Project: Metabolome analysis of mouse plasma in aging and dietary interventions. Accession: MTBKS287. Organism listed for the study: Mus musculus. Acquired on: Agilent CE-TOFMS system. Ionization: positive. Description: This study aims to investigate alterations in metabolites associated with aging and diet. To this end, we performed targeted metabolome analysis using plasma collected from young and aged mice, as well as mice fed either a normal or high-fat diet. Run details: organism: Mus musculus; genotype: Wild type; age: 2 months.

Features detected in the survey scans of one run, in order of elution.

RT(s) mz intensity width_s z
2405 66.738 3.8e3 5 -
2406 65.808 1.2e4 10 -
2406 66.024 8.5e3 5 -
2406 66.865 3.5e3 5 -
2406 97.203 2.7e3 7 -
2408 134.997 6.5e3 5 -
2408 64.017 4.5e3 94 -
2408 164.985 2.5e3 31 -
2410 135.002 6.4e3 3 -
2410 66.516 5.3e3 7 -
2410 165.063 4.2e3 11 -
2410 111.991 2.6e3 9 -
2410 179.027 2.6e3 102 -
2411 65.968 9.0e3 7 -
2411 162.991 4.5e3 33 -
2411 84.962 2.9e3 99 -
2412 67.294 2.7e3 9 -
2412 66.983 3.2e3 13 -
2415 65.846 1.1e4 7 -
2415 68.998 5.5e3 101 -
2416 66.474 5.4e3 6 -
2416 66.587 4.5e3 7 -
2416 107.069 4.4e3 9 -
2416 67.342 2.6e3 6 -
2417 67.021 3.2e3 10 -
2418 107.073 3.7e3 33 -
2419 68.022 4.1e3 8 -
2420 162.995 4.8e3 9 -
2420 165.059 4.2e3 5 -
2421 134.997 5.3e3 12 -
2422 66.000 8.8e3 9 -
2424 117.007 3.0e3 12 -
2424 68.072 2.6e3 9 -
2425 162.991 3.9e3 26 -
2426 66.653 4.5e3 5 -
2427 68.019 4.1e3 9 -
2428 66.738 4.0e3 4 -
2428 457.353 2.8e3 35 -
2428 67.389 2.5e3 9 -
2429 134.997 4.6e3 11 -
